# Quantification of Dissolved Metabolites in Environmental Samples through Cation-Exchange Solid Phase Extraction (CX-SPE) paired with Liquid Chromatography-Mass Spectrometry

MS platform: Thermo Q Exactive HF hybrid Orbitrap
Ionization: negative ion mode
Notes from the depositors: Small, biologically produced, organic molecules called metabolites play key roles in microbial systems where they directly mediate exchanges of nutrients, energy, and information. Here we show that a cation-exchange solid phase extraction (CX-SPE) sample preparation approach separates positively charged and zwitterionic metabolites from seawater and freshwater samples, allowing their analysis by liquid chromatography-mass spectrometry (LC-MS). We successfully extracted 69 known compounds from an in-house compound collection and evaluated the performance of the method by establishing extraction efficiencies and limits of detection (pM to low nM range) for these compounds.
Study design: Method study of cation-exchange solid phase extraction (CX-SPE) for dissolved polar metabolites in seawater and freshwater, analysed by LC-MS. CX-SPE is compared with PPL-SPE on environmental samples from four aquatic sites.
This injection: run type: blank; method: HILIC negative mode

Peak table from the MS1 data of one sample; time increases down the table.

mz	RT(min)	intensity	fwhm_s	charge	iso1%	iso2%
96.969	4.21	4.1e4	60	-	-	-
131.043	4.21	3.8e4	7	-	-	-
215.068	4.21	3.8e4	24	-	-	-
125.899	4.21	3.7e4	22	-	-	-
471.943	4.24	5.6e4	21	-	-	-
116.958	4.24	4.0e4	32	-	-	-
61.996	4.25	2.9e5	25	-	-	-
188.986	4.25	5.0e4	9	-	-	-
94.997	4.25	4.5e4	69	-	-	-
108.995	4.25	4.3e4	57	-	-	-
325.157	4.25	4.1e4	12	-	-	-
225.077	4.27	3.9e4	36	-	-	-
110.939	4.27	3.6e4	15	-	-	-
420.170	4.30	3.8e4	43	-	-	-
155.946	4.31	4.9e4	108	-	-	-
379.138	4.31	4.7e4	11	-	-	-
100.960	4.31	4.6e4	142	-	-	-
61.005	4.33	4.4e4	8	-	-	-
170.082	4.33	4.3e4	34	-	-	-
269.103	4.35	5.6e4	15	-	-	-
156.943	4.35	3.6e4	32	-	-	-
61.027	4.36	8.1e4	37	-	-	-
122.035	4.38	1.5e5	7	-	-	-
227.165	4.38	5.7e4	16	-	-	-
112.039	4.39	4.2e4	12	-	-	-
471.943	4.39	3.8e4	10	-	-	-
285.271	4.39	3.8e4	41	-	-	-
208.934	4.41	2.4e5	106	-	-	-
174.067	4.41	6.8e4	30	-	-	-
176.082	4.41	4.5e4	25	-	-	-
94.962	4.41	4.0e4	62	-	-	-
215.105	4.41	3.8e4	18	-	-	-
134.972	4.43	5.1e4	18	-	-	-
123.067	4.44	2.0e5	5	-	-	-
147.030	4.44	6.2e4	7	-	-	-
201.089	4.44	5.2e4	9	-	-	-
252.100	4.44	4.3e4	8	-	-	-
232.925	4.47	1.4e5	81	-	-	-
94.997	4.47	3.6e4	9	-	-	-
286.912	4.49	1.1e5	27	-	-	-
76.003	4.49	4.3e4	4	-	-	-
172.121	4.50	4.7e4	17	-	-	-
242.105	4.50	3.5e4	8	-	-	-
174.954	4.52	8.0e4	31	-	-	-
61.027	4.52	4.7e4	6	-	-	-
288.909	4.54	4.7e4	27	-	-	-
61.017	4.55	1.4e5	10	-	-	-
194.940	4.55	5.7e4	48	-	-	-
269.103	4.55	4.1e4	5	-	-	-
393.010	4.55	3.6e4	73	-	-	-
211.912	4.57	4.2e4	8	-	-	-
61.017	4.58	7.9e4	6	-	-	-
214.018	4.58	4.5e4	8	-	-	-
215.093	4.58	3.9e4	14	-	-	-
210.932	4.60	1.1e5	85	-	-	-
109.941	4.60	3.8e4	31	-	-	-
177.078	4.61	2.9e5	9	-	-	-
123.067	4.61	2.9e5	8	-	-	-
138.066	4.61	2.8e5	9	-	-	-
134.071	4.61	2.7e5	9	-	-	-
172.062	4.61	2.4e5	11	-	-	-
161.083	4.61	1.9e5	9	-	-	-
160.062	4.61	1.6e5	13	-	-	-
121.040	4.61	1.6e5	24	-	-	-
119.060	4.61	1.6e5	10	-	-	-
202.073	4.61	1.6e5	10	-	-	-
161.046	4.61	1.4e5	11	-	-	-
201.078	4.61	1.3e5	12	-	-	-
98.035	4.61	1.2e5	11	-	-	-
84.019	4.61	1.1e5	13	-	-	-
109.051	4.61	1.0e5	24	-	-	-
151.062	4.61	9.0e4	7	-	-	-
117.045	4.61	8.0e4	8	-	-	-
138.030	4.61	7.9e4	11	-	-	-
199.073	4.61	7.1e4	24	-	-	-
230.105	4.61	7.0e4	27	-	-	-
162.030	4.61	6.8e4	13	-	-	-
139.050	4.61	6.8e4	25	-	-	-
212.133	4.61	6.7e4	33	-	-	-
176.057	4.61	6.5e4	19	-	-	-
193.073	4.61	6.3e4	22	-	-	-
140.046	4.61	6.2e4	26	-	-	-
255.100	4.61	6.0e4	16	-	-	-
150.030	4.61	5.9e4	22	-	-	-
242.104	4.61	5.9e4	5	-	-	-
179.057	4.61	5.7e4	18	-	-	-
155.035	4.61	5.3e4	13	-	-	-
151.051	4.61	4.9e4	24	-	-	-
165.041	4.61	4.8e4	142	-	-	-
164.057	4.61	4.8e4	13	-	-	-
172.070	4.61	4.8e4	24	-	-	-
68.024	4.61	4.8e4	10	-	-	-
226.073	4.61	4.7e4	8	-	-	-
191.057	4.61	4.7e4	23	-	-	-
229.084	4.61	4.6e4	11	-	-	-
312.172	4.61	4.5e4	55	-	-	-
112.051	4.61	4.5e4	6	-	-	-
178.073	4.61	4.5e4	5	-	-	-
217.084	4.61	4.3e4	8	-	-	-
176.094	4.61	4.2e4	17	-	-	-
